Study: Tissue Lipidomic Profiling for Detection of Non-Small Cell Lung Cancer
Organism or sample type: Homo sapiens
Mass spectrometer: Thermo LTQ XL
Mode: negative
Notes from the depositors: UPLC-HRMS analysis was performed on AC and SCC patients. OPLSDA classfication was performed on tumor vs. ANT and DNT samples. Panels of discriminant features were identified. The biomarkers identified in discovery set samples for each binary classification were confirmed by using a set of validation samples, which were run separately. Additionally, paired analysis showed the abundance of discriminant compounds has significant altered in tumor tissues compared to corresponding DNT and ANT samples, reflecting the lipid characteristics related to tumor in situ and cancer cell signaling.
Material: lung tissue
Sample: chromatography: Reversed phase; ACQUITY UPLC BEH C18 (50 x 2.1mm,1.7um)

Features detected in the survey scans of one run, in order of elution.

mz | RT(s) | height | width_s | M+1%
369.121 | 893 | 8.1e4 | 13 | -
164.046 | 893 | 7.7e4 | 53 | -
965.779 | 893 | 7.1e4 | 13 | -
341.126 | 894 | 3.0e5 | 35 | 14
426.126 | 894 | 2.7e5 | 27 | -
248.960 | 894 | 2.5e5 | 16 | -
225.012 | 894 | 2.1e5 | 56 | -
501.092 | 894 | 1.5e5 | 23 | -
470.127 | 895 | 2.7e5 | 34 | 28
142.040 | 895 | 2.3e5 | 178 | -
168.835 | 895 | 2.0e5 | 11 | -
172.829 | 895 | 1.7e5 | 9 | -
180.972 | 895 | 1.6e5 | 36 | -
445.073 | 895 | 1.3e5 | 23 | -
547.146 | 895 | 1.2e5 | 26 | -
120.055 | 895 | 1.1e5 | 191 | -
146.965 | 895 | 1.0e5 | 12 | -
370.140 | 897 | 1.3e6 | 39 | -
531.174 | 897 | 6.0e5 | 34 | 25
170.832 | 897 | 3.2e5 | 12 | -
130.040 | 897 | 2.8e5 | 146 | -
191.107 | 897 | 8.8e4 | 62 | -
244.067 | 898 | 2.4e5 | 30 | -
840.686 | 898 | 2.2e5 | 7 | 46
1032.803 | 898 | 1.9e5 | 7 | 67
530.178 | 898 | 1.6e5 | 27 | -
131.035 | 898 | 1.3e5 | 13 | -
174.828 | 898 | 9.1e4 | 9 | -
143.035 | 898 | 9.0e4 | 32 | -
262.769 | 898 | 8.7e4 | 12 | -
356.951 | 898 | 7.3e4 | 22 | -
219.045 | 899 | 7.6e5 | 31 | -
982.786 | 899 | 4.1e5 | 7 | 64
180.859 | 899 | 1.9e5 | 7 | -
481.124 | 899 | 1.6e5 | 12 | -
174.860 | 899 | 1.5e5 | 9 | -
725.687 | 899 | 1.3e5 | 9 | -
1039.797 | 900 | 3.4e5 | 7 | 76
1013.781 | 900 | 3.1e5 | 7 | 92
318.737 | 900 | 1.3e5 | 52 | -
209.849 | 900 | 8.7e4 | 7 | -
1054.807 | 901 | 1.4e5 | 14 | 66
1008.802 | 901 | 1.1e5 | 9 | 88
723.480 | 904 | 6.1e5 | 7 | 92
814.520 | 904 | 8.7e4 | 13 | 135
894.539 | 905 | 1.1e5 | 19 | 111
439.075 | 906 | 3.2e5 | 21 | -
1065.597 | 906 | 7.5e4 | 16 | 86
145.051 | 907 | 1.0e5 | 19 | -
846.757 | 907 | 7.7e4 | 6 | 42
1016.807 | 908 | 1.9e5 | 14 | 69
325.184 | 908 | 1.3e5 | 55 | -
187.941 | 910 | 3.0e5 | 39 | -
192.022 | 910 | 9.4e4 | 23 | -
173.008 | 911 | 9.0e5 | 37 | -
966.791 | 911 | 2.3e5 | 6 | 67
265.148 | 911 | 2.1e5 | 39 | -
1131.844 | 911 | 1.7e5 | 8 | 86
750.699 | 911 | 8.4e4 | 7 | -
367.264 | 912 | 1.6e5 | 58 | -
236.105 | 912 | 1.0e5 | 93 | -
309.175 | 912 | 8.7e4 | 30 | -
293.176 | 915 | 4.7e5 | 154 | -
111.007 | 917 | 1.6e5 | 29 | -
226.830 | 917 | 1.3e5 | 23 | -
1115.851 | 917 | 1.2e5 | 7 | 86
848.772 | 917 | 8.4e4 | 6 | -
815.524 | 917 | 7.4e4 | 20 | -
191.019 | 918 | 1.2e6 | 23 | -
381.085 | 918 | 3.1e5 | 22 | 16
724.989 | 918 | 1.6e5 | 20 | 63
325.078 | 918 | 1.3e5 | 25 | -
681.317 | 918 | 1.1e5 | 37 | -
423.327 | 918 | 7.4e4 | 75 | -
1041.811 | 918 | 7.1e4 | 6 | -
1010.817 | 919 | 1.7e5 | 7 | 67
181.063 | 919 | 1.1e5 | 53 | -
1163.854 | 919 | 8.3e4 | 5 | -
224.023 | 919 | 8.1e4 | 23 | -
174.012 | 919 | 7.9e4 | 27 | -
231.931 | 920 | 5.1e5 | 41 | -
145.051 | 920 | 1.2e5 | 9 | -
131.035 | 920 | 1.1e5 | 9 | -
311.169 | 920 | 7.7e4 | 35 | -
139.006 | 921 | 3.7e5 | 75 | -
275.994 | 921 | 1.3e5 | 27 | -
667.302 | 921 | 1.1e5 | 21 | 49
134.893 | 922 | 3.6e5 | 20 | -
131.070 | 924 | 7.3e4 | 77 | -
159.066 | 925 | 1.1e5 | 37 | -
214.846 | 925 | 7.9e4 | 27 | -
1133.862 | 926 | 1.7e5 | 7 | 74
131.035 | 926 | 1.0e5 | 9 | -
156.056 | 927 | 1.4e5 | 149 | -
134.893 | 928 | 4.2e5 | 6 | -
180.859 | 928 | 2.7e5 | 48 | -
136.050 | 929 | 1.5e5 | 100 | -
176.858 | 929 | 1.4e5 | 37 | -
815.527 | 929 | 1.2e5 | 6 | 68
459.060 | 929 | 1.2e5 | 63 | -
206.850 | 929 | 1.1e5 | 48 | -
895.544 | 929 | 9.5e4 | 23 | 106
209.849 | 931 | 1.3e5 | 32 | -
512.991 | 931 | 9.2e4 | 10 | -
441.034 | 931 | 8.8e4 | 6 | -
307.067 | 931 | 8.2e4 | 48 | -
134.893 | 932 | 4.3e5 | 9 | -
1117.866 | 932 | 2.7e5 | 7 | 66
174.860 | 932 | 2.0e5 | 29 | -
212.849 | 932 | 1.8e5 | 44 | -
725.494 | 932 | 1.8e5 | 6 | 62
178.858 | 932 | 1.8e5 | 42 | -
179.859 | 932 | 1.2e5 | 42 | -
145.050 | 932 | 9.8e4 | 21 | -
520.991 | 932 | 8.4e4 | 9 | -
204.030 | 932 | 7.9e4 | 72 | -
817.036 | 932 | 7.8e4 | 6 | -
1067.610 | 932 | 7.5e4 | 14 | 92
177.859 | 933 | 1.9e5 | 36 | -
182.861 | 933 | 9.7e4 | 34 | -
208.848 | 933 | 9.7e4 | 42 | -
1091.851 | 933 | 8.8e4 | 8 | 71
379.103 | 934 | 9.5e4 | 6 | -
210.848 | 938 | 1.3e5 | 30 | -
159.055 | 939 | 7.3e4 | 77 | -
196.842 | 940 | 1.2e5 | 29 | -
115.919 | 941 | 4.5e5 | 38 | -
137.034 | 941 | 1.8e5 | 28 | -
133.013 | 941 | 1.6e5 | 13 | -
136.890 | 941 | 1.6e5 | 50 | -
516.988 | 941 | 1.4e5 | 14 | -
738.503 | 941 | 1.1e5 | 5 | -
131.035 | 941 | 1.1e5 | 16 | -
143.035 | 941 | 9.7e4 | 27 | -
514.989 | 941 | 9.3e4 | 15 | -
160.014 | 941 | 8.7e4 | 31 | -
222.878 | 941 | 8.3e4 | 24 | -
165.030 | 941 | 7.2e4 | 9 | -
128.009 | 942 | 1.4e6 | 15 | -
168.835 | 942 | 1.1e6 | 36 | -
341.126 | 942 | 9.7e5 | 10 | -
279.089 | 942 | 8.5e5 | 30 | 13
481.123 | 942 | 4.8e5 | 14 | 34
146.965 | 942 | 4.8e5 | 13 | -
340.130 | 942 | 3.0e5 | 9 | -
266.088 | 942 | 2.8e5 | 9 | -
162.892 | 942 | 2.3e5 | 12 | -
502.094 | 942 | 2.0e5 | 14 | -
518.989 | 942 | 1.9e5 | 15 | -
415.110 | 942 | 1.9e5 | 21 | -
723.479 | 942 | 1.7e5 | 8 | 141
281.105 | 942 | 1.7e5 | 5 | -
471.130 | 942 | 1.6e5 | 19 | 34
421.036 | 942 | 1.6e5 | 12 | -
423.033 | 942 | 1.4e5 | 13 | -
427.129 | 942 | 1.4e5 | 16 | -
437.097 | 942 | 1.3e5 | 10 | -
437.042 | 942 | 1.3e5 | 10 | -
158.978 | 942 | 1.3e5 | 15 | -
607.265 | 942 | 1.3e5 | 8 | -
635.295 | 942 | 1.2e5 | 9 | -
269.960 | 942 | 1.2e5 | 44 | -
161.035 | 942 | 1.1e5 | 142 | -
894.538 | 942 | 1.1e5 | 12 | 151
429.125 | 942 | 1.1e5 | 16 | -
814.520 | 942 | 1.0e5 | 10 | 105
182.856 | 942 | 1.0e5 | 27 | -
159.030 | 942 | 1.0e5 | 60 | -
176.046 | 942 | 9.7e4 | 75 | -
112.980 | 942 | 9.7e4 | 22 | -
187.888 | 942 | 9.7e4 | 9 | -
280.997 | 942 | 9.4e4 | 34 | -
263.985 | 942 | 9.0e4 | 15 | -
381.099 | 942 | 8.1e4 | 45 | -
161.893 | 942 | 7.7e4 | 14 | -
530.178 | 943 | 5.0e5 | 10 | -
174.828 | 943 | 3.4e5 | 34 | -
190.888 | 943 | 1.7e5 | 9 | -
310.132 | 943 | 1.6e5 | 10 | -
377.061 | 943 | 1.5e5 | 17 | -
117.018 | 943 | 1.5e5 | 9 | -
442.121 | 943 | 1.5e5 | 7 | -
369.121 | 943 | 1.4e5 | 10 | -
515.990 | 943 | 1.4e5 | 13 | -
503.948 | 943 | 1.3e5 | 19 | -
156.894 | 943 | 1.2e5 | 10 | -
132.867 | 943 | 1.2e5 | 15 | -
102.955 | 943 | 1.1e5 | 15 | -
736.138 | 943 | 1.0e5 | 17 | -
184.889 | 943 | 9.4e4 | 12 | -
158.892 | 943 | 9.3e4 | 14 | -
501.951 | 943 | 9.2e4 | 19 | -
576.100 | 943 | 8.2e4 | 12 | -
189.888 | 943 | 8.0e4 | 6 | -
405.080 | 943 | 7.9e4 | 17 | -
164.895 | 943 | 7.5e4 | 14 | -
146.045 | 943 | 7.4e4 | 30 | -
726.501 | 943 | 7.0e4 | 10 | -
197.807 | 944 | 3.8e5 | 9 | -
465.974 | 944 | 2.5e5 | 14 | -
122.035 | 944 | 2.1e5 | 103 | -
207.067 | 944 | 1.8e5 | 16 | -
379.103 | 944 | 1.5e5 | 25 | -
429.997 | 944 | 1.5e5 | 13 | -
242.943 | 944 | 1.3e5 | 19 | -
517.990 | 944 | 1.1e5 | 9 | -
1095.908 | 944 | 1.0e5 | 8 | 68
1066.100 | 944 | 9.4e4 | 7 | -
195.855 | 944 | 8.9e4 | 24 | -
528.085 | 944 | 8.8e4 | 15 | -
198.839 | 944 | 8.8e4 | 20 | -
157.040 | 944 | 7.4e4 | 44 | -
307.934 | 944 | 7.3e4 | 48 | -
175.061 | 944 | 7.3e4 | 43 | -
189.076 | 944 | 7.1e4 | 9 | -
380.086 | 946 | 1.0e6 | 16 | 26
128.034 | 946 | 5.8e5 | 124 | -
195.810 | 946 | 2.7e5 | 22 | -
278.093 | 946 | 2.3e5 | 13 | -
439.088 | 946 | 2.2e5 | 13 | -
199.804 | 946 | 2.1e5 | 10 | -
467.971 | 946 | 1.6e5 | 15 | -
1119.882 | 946 | 1.5e5 | 7 | 99
173.830 | 946 | 1.5e5 | 10 | -
342.130 | 946 | 1.3e5 | 9 | -
305.937 | 946 | 1.2e5 | 49 | -
1121.924 | 946 | 1.1e5 | 7 | 89
162.838 | 946 | 1.1e5 | 14 | -
183.067 | 946 | 1.1e5 | 21 | -
533.179 | 946 | 1.0e5 | 12 | -
160.841 | 946 | 1.0e5 | 10 | -
185.968 | 946 | 9.4e4 | 15 | -
897.056 | 946 | 9.3e4 | 6 | 78
537.107 | 946 | 8.6e4 | 10 | -
515.058 | 946 | 7.5e4 | 19 | -
177.030 | 946 | 7.4e4 | 105 | -
547.146 | 947 | 2.3e5 | 32 | 33
176.825 | 947 | 1.5e5 | 30 | -
290.069 | 947 | 1.4e5 | 34 | -
186.066 | 947 | 7.4e4 | 57 | -
131.035 | 949 | 1.2e5 | 8 | -
306.919 | 949 | 7.5e4 | 12 | -
707.184 | 950 | 8.1e4 | 56 | -
226.801 | 951 | 1.2e5 | 38 | -
184.051 | 951 | 1.1e5 | 107 | -
197.851 | 951 | 9.5e4 | 24 | -
188.046 | 951 | 9.3e4 | 39 | -
145.050 | 953 | 1.4e5 | 35 | -
143.035 | 953 | 1.0e5 | 8 | -
112.981 | 953 | 1.0e5 | 9 | -
724.911 | 953 | 7.0e4 | 29 | -
164.046 | 953 | 6.9e4 | 35 | -
131.035 | 954 | 9.1e4 | 7 | -
182.046 | 955 | 8.1e4 | 68 | -
423.327 | 957 | 7.4e4 | 51 | -
181.062 | 958 | 1.2e5 | 7 | -
174.066 | 958 | 8.1e4 | 121 | -
143.035 | 960 | 1.0e5 | 9 | -
278.039 | 961 | 7.1e4 | 43 | -
289.056 | 961 | 6.9e4 | 102 | -
129.975 | 962 | 1.6e5 | 13 | -
196.062 | 962 | 7.8e4 | 64 | -
545.071 | 962 | 7.4e4 | 7 | -
152.977 | 962 | 7.1e4 | 43 | -
538.114 | 963 | 2.2e5 | 16 | -
181.079 | 963 | 2.0e5 | 73 | -
262.880 | 963 | 1.6e5 | 12 | -
503.032 | 963 | 1.2e5 | 12 | -
131.035 | 963 | 1.1e5 | 14 | -
524.093 | 963 | 1.0e5 | 20 | -
163.014 | 963 | 8.2e4 | 12 | -
505.029 | 963 | 7.6e4 | 19 | -
128.009 | 964 | 1.2e6 | 34 | -
426.126 | 964 | 7.3e5 | 68 | -
266.088 | 964 | 2.4e5 | 9 | -
211.882 | 964 | 2.2e5 | 9 | -
195.024 | 964 | 1.9e5 | 12 | -
119.946 | 964 | 1.6e5 | 9 | -
160.051 | 964 | 1.6e5 | 167 | -
172.051 | 964 | 1.6e5 | 84 | -
144.027 | 964 | 1.2e5 | 8 | -
475.255 | 964 | 9.4e4 | 35 | -
400.092 | 964 | 8.5e4 | 13 | -
184.863 | 964 | 7.4e4 | 6 | -
185.968 | 964 | 7.3e4 | 13 | -
520.991 | 964 | 7.3e4 | 8 | -
200.046 | 964 | 7.0e4 | 37 | -
342.130 | 964 | 6.9e4 | 6 | -
417.125 | 964 | 6.9e4 | 24 | -
134.893 | 965 | 2.8e5 | 24 | -
154.973 | 965 | 1.6e5 | 27 | -
212.987 | 965 | 1.3e5 | 10 | -
294.179 | 965 | 9.8e4 | 119 | -
174.030 | 965 | 9.2e4 | 114 | -
528.085 | 965 | 8.1e4 | 13 | -
221.046 | 965 | 7.0e4 | 32 | -
195.997 | 966 | 1.8e5 | 12 | -
181.077 | 966 | 1.2e5 | 46 | -
162.030 | 966 | 8.7e4 | 68 | -
956.866 | 966 | 8.0e4 | 14 | 67
148.060 | 968 | 7.3e4 | 32 | -
131.035 | 969 | 1.0e5 | 42 | -
143.035 | 969 | 9.9e4 | 12 | -
173.046 | 970 | 1.1e5 | 63 | -
145.051 | 971 | 1.1e5 | 30 | -
159.055 | 971 | 7.9e4 | 28 | -
181.062 | 972 | 1.5e5 | 14 | -
163.025 | 975 | 1.2e5 | 43 | -
139.006 | 977 | 2.7e5 | 22 | -
181.078 | 978 | 1.7e5 | 30 | -
145.050 | 978 | 9.7e4 | 45 | -
958.882 | 978 | 7.6e4 | 9 | -
112.981 | 979 | 1.5e5 | 15 | -
181.060 | 982 | 8.1e4 | 84 | -
112.988 | 986 | 1.1e5 | 44 | -
143.035 | 986 | 9.5e4 | 22 | -
196.910 | 987 | 1.4e5 | 96 | -
222.878 | 989 | 7.0e4 | 55 | -
128.009 | 992 | 7.0e5 | 13 | -
137.023 | 992 | 2.4e5 | 233 | -
139.006 | 997 | 3.0e5 | 22 | -
115.919 | 998 | 7.3e5 | 35 | -
121.028 | 999 | 5.9e5 | 21 | -
135.030 | 999 | 3.8e5 | 31 | -
112.981 | 999 | 1.3e5 | 13 | -
108.019 | 1001 | 1.0e5 | 57 | -
143.035 | 1001 | 9.0e4 | 5 | -
128.009 | 1006 | 6.8e5 | 31 | -
112.980 | 1006 | 1.4e5 | 22 | -
181.079 | 1007 | 1.6e5 | 41 | -
196.062 | 1008 | 7.2e4 | 52 | -
148.060 | 1019 | 7.5e4 | 30 | -
135.030 | 1021 | 3.6e5 | 20 | -
131.035 | 1023 | 8.2e4 | 31 | -
112.990 | 1023 | 7.1e4 | 17 | -
181.082 | 1027 | 7.1e4 | 17 | -
139.006 | 1028 | 3.3e5 | 22 | -
115.919 | 1029 | 7.6e5 | 37 | -
121.028 | 1034 | 6.0e5 | 45 | -
139.006 | 1036 | 2.9e5 | 19 | -
144.991 | 1040 | 7.7e4 | 26 | -
113.023 | 1042 | 1.0e5 | 144 | -
115.919 | 1043 | 7.6e5 | 17 | -
112.981 | 1045 | 1.5e5 | 20 | -
181.082 | 1048 | 7.0e4 | 8 | -
361.057 | 1049 | 6.9e4 | 51 | -
139.006 | 1050 | 3.0e5 | 9 | -
126.899 | 1055 | 6.9e4 | 13 | -
174.828 | 1058 | 1.5e5 | 34 | -
139.006 | 1059 | 3.3e5 | 12 | -
112.980 | 1059 | 1.2e5 | 45 | -
455.069 | 1065 | 7.3e4 | 10 | -
